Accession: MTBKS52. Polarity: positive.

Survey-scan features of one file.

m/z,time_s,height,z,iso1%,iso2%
610.219,249,1.0e2,-,-,-
1693.291,249,9.4e1,-,-,-
565.088,250,6.2e3,-,-,-
566.115,250,3.3e3,-,-,-
547.102,250,3.6e2,1,33,-
568.118,250,2.0e2,-,-,-
548.113,250,1.2e2,-,-,-
596.124,257,4.6e3,1,36,9
433.084,257,4.8e2,1,28,6
648.025,257,1.8e2,-,-,-
1242.120,257,1.6e2,1,101,51
596.856,257,1.2e2,-,-,-
536.193,258,1.2e2,-,-,-
480.189,260,9.1e2,1,30,-
179.068,263,1.2e2,-,-,-
566.124,263,1.1e2,-,-,-
758.136,263,4.7e3,1,33,9
756.116,263,1.2e2,-,-,-
1513.247,263,1.1e2,-,-,-
518.183,263,9.5e1,-,-,-
626.132,265,4.5e3,1,33,9
788.145,265,3.3e3,1,33,10
483.211,265,1.5e2,-,-,-
1411.242,265,1.3e2,-,-,-
1573.243,265,1.1e2,1,75,-
678.032,265,1.3e2,-,-,-
627.411,265,1.3e2,-,-,-
819.128,265,1.2e2,1,43,-
679.044,265,1.1e2,1,33,-
535.105,267,9.6e2,-,-,-
480.189,267,7.9e2,1,29,-
611.116,269,1.1e2,1,29,-
482.206,270,5.4e2,-,-,-
771.154,270,1.2e2,1,49,-
801.158,270,1.2e2,1,42,16
683.090,271,1.3e3,1,32,-
653.081,271,1.4e2,-,-,-
565.119,272,9.7e1,-,-,-
279.157,272,1.4e2,-,-,-
433.083,273,9.3e2,1,27,-
757.142,274,2.1e2,-,-,-
347.152,278,1.8e2,-,-,-
163.132,278,9.6e1,-,-,-
339.052,279,4.6e2,-,-,-
323.115,279,1.9e2,-,-,-
504.158,279,3.4e2,1,19,-
341.120,279,2.5e2,-,-,-
538.188,279,1.9e2,1,35,-
520.157,279,1.2e2,1,35,-
757.133,280,1.0e3,1,41,15
593.105,280,3.6e2,1,26,-
323.111,280,2.2e2,-,-,-
609.131,280,9.5e1,1,39,-
787.142,281,3.3e2,1,36,-
147.043,281,3.4e2,1,12,-
331.139,282,1.9e2,1,27,-
463.090,283,9.8e2,-,-,-
449.078,284,4.7e2,1,25,-
339.053,285,2.0e2,-,-,-
479.086,286,1.2e2,-,-,-
321.044,286,2.4e2,-,-,-
577.114,288,1.3e2,1,31,-
147.045,290,1.7e2,-,-,-
802.159,291,5.2e3,1,33,8
741.133,292,7.9e3,1,37,12
771.119,292,1.1e4,-,-,-
772.148,292,6.5e3,1,32,9
493.098,292,1.2e3,1,28,6
331.060,292,1.1e3,-,-,-
332.068,292,2.6e2,-,-,-
1541.269,292,1.2e2,-,-,-
825.068,293,1.2e2,-,-,-
793.126,293,1.1e2,-,-,-
385.107,294,1.2e2,1,25,-
655.134,295,6.7e2,1,33,-
347.057,295,2.0e2,-,-,-
207.060,296,1.0e2,-,-,-
596.239,296,9.8e1,-,-,-
567.133,297,9.6e1,-,-,-
594.226,300,2.0e2,-,-,-
671.135,300,1.1e2,-,-,-
569.275,301,1.4e2,2,73,-
639.140,302,2.8e3,1,36,10
655.134,303,1.3e2,1,45,-
609.139,303,2.3e2,-,-,-
158.962,304,1.0e2,-,-,-
577.110,306,1.4e3,1,31,9
625.127,307,7.2e2,-,-,-
741.141,307,1.3e3,1,39,-
569.144,308,1.8e2,-,-,-
801.156,309,3.2e2,1,52,-
771.147,310,1.2e3,1,42,13
639.137,311,1.2e2,-,-,-
353.068,315,5.3e2,1,26,-
859.117,316,7.6e2,1,44,-
985.173,318,2.4e3,1,47,17
494.092,318,2.3e3,-,-,-
495.108,318,7.6e2,-,-,-
496.105,318,1.5e2,-,-,-
1038.075,318,1.3e2,1,89,-
522.209,318,1.6e2,-,-,-
492.095,318,1.5e2,-,-,-
757.130,318,9.8e1,-,-,-
463.094,319,6.2e2,1,20,7
214.174,319,3.5e2,1,17,-
829.114,319,1.2e2,1,38,-
520.197,324,1.2e2,1,31,-
659.150,328,2.2e2,-,-,-
831.162,330,6.5e2,1,44,15
744.158,330,1.9e2,-,-,-
493.099,331,8.9e2,1,26,8
331.065,331,1.0e2,-,-,-
745.137,331,3.2e2,-,-,-
689.150,332,1.0e3,1,37,10
689.154,332,9.8e2,1,40,10
801.150,334,1.1e2,-,-,-
660.152,338,1.2e2,-,-,-
719.154,339,1.9e2,-,-,-
801.154,340,9.8e2,1,42,16
567.135,341,1.7e2,-,-,-
567.130,342,1.9e2,1,37,-
689.151,343,1.3e3,1,36,11
771.150,345,2.2e2,1,53,-
213.143,346,1.8e2,-,-,-
411.012,346,3.7e2,1,21,-
579.095,348,1.4e2,1,25,-
158.962,357,1.1e2,-,-,-
631.122,362,9.3e1,-,-,-
699.134,363,2.4e2,1,35,-
659.149,364,2.3e2,1,45,-
689.155,368,2.8e2,-,-,-
689.152,377,1.2e2,1,48,-
430.101,379,1.3e2,-,-,-
481.282,380,3.6e2,1,32,-
301.241,380,2.3e2,1,24,-
399.176,380,1.3e2,1,33,-
714.233,380,1.1e2,1,54,-
179.139,380,1.0e2,-,-,-
257.216,380,1.1e2,-,-,-
669.126,381,1.3e2,-,-,-
729.146,388,1.0e2,-,-,-
419.075,389,1.0e2,-,-,-
315.218,397,1.4e2,-,-,-
549.264,398,1.5e2,-,-,-
158.961,405,1.2e2,-,-,-
599.263,419,1.1e2,1,38,-
497.110,421,2.7e2,-,-,-
331.057,425,1.3e3,-,-,-
332.066,425,3.3e2,-,-,-
714.016,425,1.0e2,1,48,-
527.117,426,7.5e2,1,31,6
711.315,429,1.3e3,1,36,46
505.318,429,3.2e2,1,37,-
294.203,429,3.1e2,-,-,-
715.318,429,2.8e2,1,35,-
367.165,429,1.3e2,-,-,-
346.240,429,1.1e2,-,-,-
235.162,429,1.1e2,-,-,-
710.312,430,1.8e3,-,-,-
195.132,430,4.7e2,1,20,-
276.191,430,4.5e2,1,18,-
681.363,430,3.8e2,1,46,12
603.381,430,1.8e2,-,-,-
383.132,430,1.6e2,-,-,-
257.181,430,1.5e2,1,29,-
487.311,430,1.5e2,-,-,-
367.171,430,1.4e2,-,-,-
213.144,430,1.4e2,-,-,-
708.316,430,1.4e2,1,71,-
680.387,430,1.3e2,-,-,-
177.124,430,1.2e2,-,-,-
159.117,430,9.4e1,1,14,-
364.114,430,2.0e2,1,34,-
149.134,430,1.6e2,-,-,-
497.111,432,2.1e2,1,28,-
527.119,438,5.3e2,1,30,-
396.204,444,1.1e2,-,-,-
165.126,452,2.1e2,-,-,-
147.118,452,1.6e2,-,-,-
323.066,452,9.8e1,-,-,-
158.960,453,1.1e2,-,-,-
348.259,455,1.1e2,-,-,-
714.341,456,1.8e3,1,73,26
295.209,456,1.1e3,-,-,-
717.350,456,6.4e2,1,43,35
685.394,456,3.9e2,1,37,-
507.333,456,3.4e2,1,34,-
296.217,456,3.2e2,-,-,-
683.418,456,2.9e2,-,-,-
354.215,456,2.9e2,1,19,-
149.132,456,2.7e2,1,11,-
213.144,456,2.2e2,-,-,-
385.148,456,1.5e2,1,27,61
712.346,456,1.5e2,1,50,-
177.125,456,1.5e2,-,-,-
307.074,456,1.3e2,-,-,-
159.117,456,1.3e2,-,-,-
625.420,456,1.2e2,-,-,-
266.052,456,1.1e2,-,-,-
366.133,456,1.1e2,-,-,-
277.203,456,6.5e2,1,26,-
195.132,456,6.0e2,1,21,-
481.286,456,9.8e1,-,-,-
237.141,461,1.3e2,-,-,-
482.197,462,1.3e3,-,-,-
483.204,462,7.5e2,1,29,-
197.148,462,4.4e2,1,13,-
485.211,462,3.7e2,-,-,-
453.249,462,3.4e2,-,-,-
180.145,462,2.3e2,-,-,-
269.074,462,2.1e2,-,-,-
271.074,462,1.6e2,-,-,-
487.211,462,1.6e2,-,-,-
133.102,462,1.3e2,-,-,-
119.089,462,1.2e2,-,-,-
137.133,462,1.1e2,-,-,-
452.196,462,1.1e2,-,-,-
162.136,462,1.6e2,-,-,-
279.081,462,1.4e2,-,-,-
238.058,463,1.4e2,-,-,-
257.218,475,1.3e2,-,-,-
602.305,475,1.2e2,1,37,-
531.264,476,2.0e2,1,32,10
549.266,477,1.1e3,1,35,8
567.276,477,6.0e2,1,33,-
301.239,477,2.9e2,1,21,-
607.263,477,2.7e2,1,35,-
513.252,477,9.7e1,-,-,-
638.192,477,2.4e2,1,56,-
158.962,513,1.3e2,-,-,-
432.211,546,3.5e2,1,31,-
795.272,546,1.8e2,1,61,24
418.198,546,1.7e2,-,-,-
267.116,546,1.4e2,-,-,-
387.151,546,1.7e3,-,-,-
388.159,546,5.7e2,1,20,-
409.137,546,4.0e2,1,25,-
404.183,546,3.2e2,-,-,-
105.073,546,2.5e2,-,-,-
790.316,546,2.2e2,1,46,13
474.217,546,1.9e2,-,-,-
121.068,546,1.7e2,1,11,-
466.192,546,1.5e2,-,-,-
183.078,593,1.4e2,1,20,-
460.241,604,1.5e2,1,31,-
415.189,604,1.5e2,-,-,-
699.299,619,1.7e3,1,36,16
694.345,619,9.3e2,1,38,15
659.311,619,7.8e2,1,37,-
497.276,619,7.3e2,1,32,7
730.227,619,3.6e2,1,59,21
261.213,619,3.3e2,1,26,-
704.272,619,2.3e2,2,70,-
367.127,619,2.0e2,-,-,-
515.284,619,1.9e2,-,-,-
708.357,619,1.9e2,-,-,-
1043.917,619,1.4e2,2,84,-
1370.633,619,1.4e2,1,79,-
368.129,619,9.8e1,2,46,-
243.204,619,9.7e1,-,-,-
353.243,619,1.4e3,-,-,-
354.253,619,4.1e2,-,-,-
1375.598,619,3.3e2,1,77,40
677.319,619,2.8e2,1,36,-
335.241,619,2.7e2,1,29,-
722.375,619,1.5e2,1,44,-
366.126,619,1.3e2,2,36,-
1042.427,619,1.0e2,2,107,-
243.200,619,9.5e1,-,-,-
705.276,620,2.7e2,2,68,-
476.243,626,1.3e3,1,30,-
335.239,627,1.3e2,1,27,-
518.280,629,3.8e3,1,39,-
520.248,629,6.7e2,1,28,-
540.267,629,1.9e2,1,36,-
520.254,629,7.1e2,1,27,-
492.239,629,1.6e2,1,32,-
452.214,629,9.4e1,-,-,-
497.276,635,1.3e2,-,-,-
704.783,635,1.0e2,-,-,-
699.299,635,1.3e3,1,35,-
353.247,635,1.1e3,1,30,-
694.344,635,7.2e2,1,36,12
730.229,635,3.5e2,1,55,23
695.343,635,2.4e2,1,35,-
515.285,635,1.3e2,-,-,-
705.774,635,1.3e2,2,80,-
367.127,635,1.2e2,2,33,-
1375.596,635,1.1e2,-,-,-
659.316,635,1.0e2,-,-,-
261.213,636,2.4e2,-,-,-
708.362,636,9.6e1,-,-,-
335.241,637,3.2e2,1,28,-
595.240,637,1.6e2,1,38,-
577.231,637,9.6e1,1,36,-
476.243,640,8.9e2,1,26,5
519.290,643,6.9e2,1,24,-
492.237,643,9.5e1,-,-,-
520.235,649,1.1e2,1,24,-
277.199,658,1.0e3,-,-,-
278.208,658,2.9e2,-,-,-
701.321,665,2.4e2,-,-,-
558.127,667,1.1e2,-,-,-
333.217,667,1.8e3,-,-,-
1009.414,667,7.5e2,1,53,20
505.219,667,6.8e2,1,29,6
334.228,667,5.5e2,1,19,-
487.213,667,5.0e2,1,31,7
527.200,667,4.4e2,1,28,11
469.203,667,2.5e2,-,-,-
1031.389,667,1.5e2,1,59,-
991.413,667,1.2e2,-,-,-
955.500,672,1.6e2,1,50,-
478.252,673,2.9e3,1,33,-
337.256,673,3.2e2,1,23,-
955.491,673,1.9e2,1,41,-
479.262,673,9.5e2,1,24,-
500.242,673,1.0e2,-,-,-
997.533,675,1.5e2,1,55,-
1061.560,675,1.1e2,1,57,33
520.280,676,5.2e3,-,-,-
521.298,676,2.9e3,1,23,6
1039.576,676,4.9e2,1,58,-
542.283,676,3.0e2,1,35,-
452.213,676,1.8e2,1,23,-
412.186,676,1.2e2,-,-,-
548.258,676,1.1e2,2,54,-
561.237,677,2.0e2,1,36,-
637.154,677,1.1e2,-,-,-
579.239,678,8.2e2,1,32,12
635.155,678,2.0e2,-,-,-
561.230,678,2.0e2,1,36,-
633.151,678,1.5e2,1,40,-
601.217,678,1.3e2,1,52,-
632.145,678,1.2e2,-,-,-
596.266,678,1.1e2,-,-,-
633.161,678,1.7e2,-,-,-
497.276,681,3.5e2,1,38,-
1051.523,681,3.4e2,1,56,-
532.310,681,2.1e2,1,23,-
538.266,681,2.1e2,-,-,-
560.338,681,2.0e2,-,-,-
546.322,681,2.0e2,-,-,-
261.213,681,1.8e2,-,-,-
335.242,681,1.8e2,1,23,-
543.236,681,9.7e1,-,-,-
353.247,681,8.2e2,1,27,-
537.263,681,6.8e2,1,30,11
1036.506,681,1.2e2,1,49,-
522.244,682,1.1e3,1,32,6
337.256,682,1.4e2,-,-,-
482.291,683,1.3e2,-,-,-
527.200,687,1.7e2,1,33,-
487.212,688,5.7e2,1,32,-
333.225,688,3.5e2,1,27,-
469.204,688,3.3e2,1,28,21
982.451,688,2.7e2,1,56,-
505.216,688,1.1e2,-,-,-
275.193,688,9.9e1,-,-,-
478.253,689,2.7e3,1,31,-
984.467,689,2.9e2,1,41,20
1011.443,689,1.6e2,1,47,-
460.250,689,1.1e2,-,-,-
489.227,689,1.6e2,-,-,-
529.217,689,1.4e2,1,35,-
335.239,690,8.5e2,1,26,-
1026.504,691,1.0e2,1,54,-
520.292,692,4.4e3,1,46,-
1039.576,692,1.7e2,1,51,-
452.213,692,1.3e2,1,27,-
579.245,695,2.0e2,1,28,-
353.246,696,1.2e3,1,29,-
537.263,696,9.9e2,1,33,11
1051.521,696,5.3e2,1,62,22
532.311,696,3.3e2,1,32,-
261.212,696,2.8e2,-,-,-
560.340,696,2.4e2,1,39,-
546.325,696,2.0e2,-,-,-
543.238,696,1.6e2,2,56,-
544.240,696,1.1e2,2,54,-
568.194,696,1.0e2,-,-,-
569.191,696,9.5e1,-,-,-
497.278,697,1.6e2,-,-,-
337.256,701,4.4e2,1,22,5
597.258,701,2.8e2,1,34,-
619.240,701,1.2e2,-,-,-
522.246,706,2.7e2,-,-,-
279.221,707,3.3e2,-,-,-
496.307,712,3.2e2,1,31,-
489.224,713,1.8e2,1,27,-
335.241,714,4.3e2,1,29,-
433.210,714,2.5e2,1,26,-
433.205,715,2.3e2,1,28,-
335.253,724,1.6e2,-,-,-
401.264,724,1.3e2,1,25,-
357.247,724,1.3e2,-,-,-
454.260,728,1.5e3,1,29,-
436.257,728,1.1e2,1,26,-
277.168,729,1.6e2,-,-,-
579.251,730,1.2e2,-,-,-
